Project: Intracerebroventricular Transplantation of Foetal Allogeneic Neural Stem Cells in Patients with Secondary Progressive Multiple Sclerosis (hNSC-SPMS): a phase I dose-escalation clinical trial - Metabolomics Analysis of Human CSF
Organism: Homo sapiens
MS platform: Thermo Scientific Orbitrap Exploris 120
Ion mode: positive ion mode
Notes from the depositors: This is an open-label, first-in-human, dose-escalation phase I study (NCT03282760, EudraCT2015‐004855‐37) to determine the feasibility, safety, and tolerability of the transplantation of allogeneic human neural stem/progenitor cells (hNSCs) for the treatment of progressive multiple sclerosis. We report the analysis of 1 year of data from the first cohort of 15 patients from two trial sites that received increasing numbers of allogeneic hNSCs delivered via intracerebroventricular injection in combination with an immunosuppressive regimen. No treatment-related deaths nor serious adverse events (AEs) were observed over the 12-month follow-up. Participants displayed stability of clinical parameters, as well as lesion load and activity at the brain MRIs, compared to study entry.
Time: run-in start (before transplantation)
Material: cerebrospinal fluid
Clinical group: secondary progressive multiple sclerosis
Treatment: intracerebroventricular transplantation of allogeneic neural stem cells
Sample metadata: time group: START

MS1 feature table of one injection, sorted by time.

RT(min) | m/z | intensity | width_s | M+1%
2.24 | 423.199 | 1.8e5 | 1 | -
2.24 | 353.230 | 1.6e5 | 4 | 20
2.24 | 90.008 | 7.7e4 | 1 | -
2.24 | 503.087 | 6.6e4 | 3 | -
2.24 | 289.177 | 4.6e4 | 2 | -
2.25 | 407.183 | 6.9e5 | 1 | -
2.25 | 290.209 | 6.5e5 | 1 | -
2.25 | 268.227 | 3.1e5 | 1 | -
2.25 | 610.185 | 1.2e5 | 5 | 48
2.25 | 797.162 | 8.0e4 | 5 | 60
2.25 | 335.219 | 7.2e4 | 14 | -
2.25 | 933.225 | 4.9e4 | 5 | -
2.25 | 251.201 | 4.9e4 | 1 | -
2.25 | 318.240 | 6.3e5 | 1 | 19
2.25 | 278.248 | 5.0e5 | 1 | 19
2.25 | 275.125 | 1.0e5 | 1 | -
2.25 | 327.178 | 8.5e4 | 2 | -
2.25 | 307.224 | 8.3e4 | 2 | -
2.25 | 281.138 | 3.1e5 | 1 | -
2.25 | 505.087 | 1.6e5 | 3 | 38
2.25 | 99.512 | 1.2e5 | 7 | -
2.25 | 302.209 | 6.1e4 | 1 | -
2.25 | 243.084 | 5.5e4 | 1 | -
2.25 | 172.956 | 5.3e4 | 7 | -
2.25 | 217.162 | 4.9e4 | 3 | -
2.26 | 257.115 | 4.0e5 | 1 | -
2.26 | 269.175 | 3.9e5 | 1 | -
2.26 | 286.201 | 2.8e5 | 1 | -
2.26 | 235.133 | 1.8e5 | 1 | -
2.26 | 352.321 | 1.1e5 | 2 | -
2.26 | 253.180 | 5.8e4 | 1 | -
2.26 | 275.162 | 5.7e4 | 1 | -
2.26 | 141.959 | 9.1e5 | 2 | -
2.26 | 288.253 | 8.5e5 | 1 | -
2.26 | 224.063 | 8.3e5 | 1 | -
2.26 | 298.082 | 7.4e5 | 1 | 10
2.26 | 234.162 | 5.5e5 | 1 | 9
2.26 | 299.062 | 5.5e5 | 1 | -
2.26 | 337.105 | 4.2e5 | 1 | 29
2.26 | 135.003 | 3.9e5 | 1 | -
2.26 | 159.969 | 2.6e5 | 2 | -
2.26 | 281.051 | 2.6e5 | 1 | -
2.26 | 322.078 | 2.0e5 | 1 | -
2.26 | 339.072 | 1.9e5 | 1 | -
2.26 | 310.235 | 1.7e5 | 1 | -
2.26 | 180.990 | 1.7e5 | 2 | -
2.26 | 392.314 | 1.6e5 | 2 | 27
2.26 | 390.994 | 1.5e5 | 1 | -
2.26 | 369.012 | 1.5e5 | 1 | -
2.26 | 307.248 | 1.5e5 | 1 | -
2.26 | 140.068 | 1.4e5 | 2 | -
2.26 | 332.120 | 1.3e5 | 1 | -
2.26 | 301.139 | 1.3e5 | 1 | -
2.26 | 198.185 | 1.3e5 | 1 | -
2.26 | 300.061 | 1.2e5 | 1 | -
2.26 | 315.093 | 1.2e5 | 1 | -
2.26 | 336.251 | 1.1e5 | 1 | -
2.26 | 264.090 | 1.0e5 | 1 | -
2.26 | 186.981 | 9.5e4 | 3 | -
2.26 | 440.869 | 8.9e4 | 5 | -
2.26 | 410.016 | 8.7e4 | 1 | -
2.26 | 181.988 | 7.6e4 | 2 | -
2.26 | 138.995 | 7.4e4 | 2 | -
2.26 | 207.032 | 7.3e4 | 1 | -
2.26 | 458.982 | 7.1e4 | 1 | -
2.26 | 834.600 | 7.1e4 | 4 | -
2.26 | 324.274 | 7.0e4 | 1 | -
2.26 | 833.651 | 6.2e4 | 1 | 50
2.26 | 811.603 | 5.5e4 | 2 | -
2.26 | 139.963 | 5.3e4 | 2 | -
2.26 | 836.670 | 4.7e4 | 5 | -
2.26 | 200.000 | 4.6e4 | 2 | -
2.27 | 367.246 | 8.9e5 | 2 | 19
2.27 | 236.110 | 8.5e5 | 1 | -
2.27 | 338.074 | 2.2e5 | 1 | -
2.27 | 83.061 | 1.8e5 | 1 | -
2.27 | 327.253 | 1.8e5 | 2 | 21
2.27 | 179.154 | 1.7e5 | 2 | -
2.27 | 373.256 | 8.6e4 | 2 | -
2.27 | 252.120 | 4.9e4 | 2 | -
2.27 | 249.182 | 5.5e5 | 1 | -
2.27 | 113.071 | 4.9e5 | 1 | -
2.27 | 124.087 | 2.0e5 | 1 | -
2.27 | 227.201 | 1.8e5 | 1 | -
2.27 | 307.188 | 1.5e5 | 1 | 14
2.27 | 180.081 | 1.2e5 | 1 | -
2.27 | 433.047 | 1.0e5 | 1 | 36
2.27 | 347.183 | 1.0e5 | 1 | -
2.27 | 259.167 | 6.5e4 | 2 | -
2.28 | 285.204 | 3.8e5 | 1 | -
2.28 | 109.023 | 3.5e5 | 5 | -
2.28 | 129.128 | 1.5e5 | 1 | -
2.28 | 313.235 | 1.1e5 | 1 | -
2.28 | 88.509 | 9.7e4 | 2 | -
2.28 | 90.008 | 8.2e4 | 3 | -
2.28 | 321.240 | 5.0e4 | 12 | -
2.28 | 361.233 | 4.3e5 | 1 | -
2.28 | 299.258 | 2.5e5 | 1 | -
2.28 | 214.126 | 1.9e5 | 1 | -
2.28 | 429.220 | 1.8e5 | 1 | -
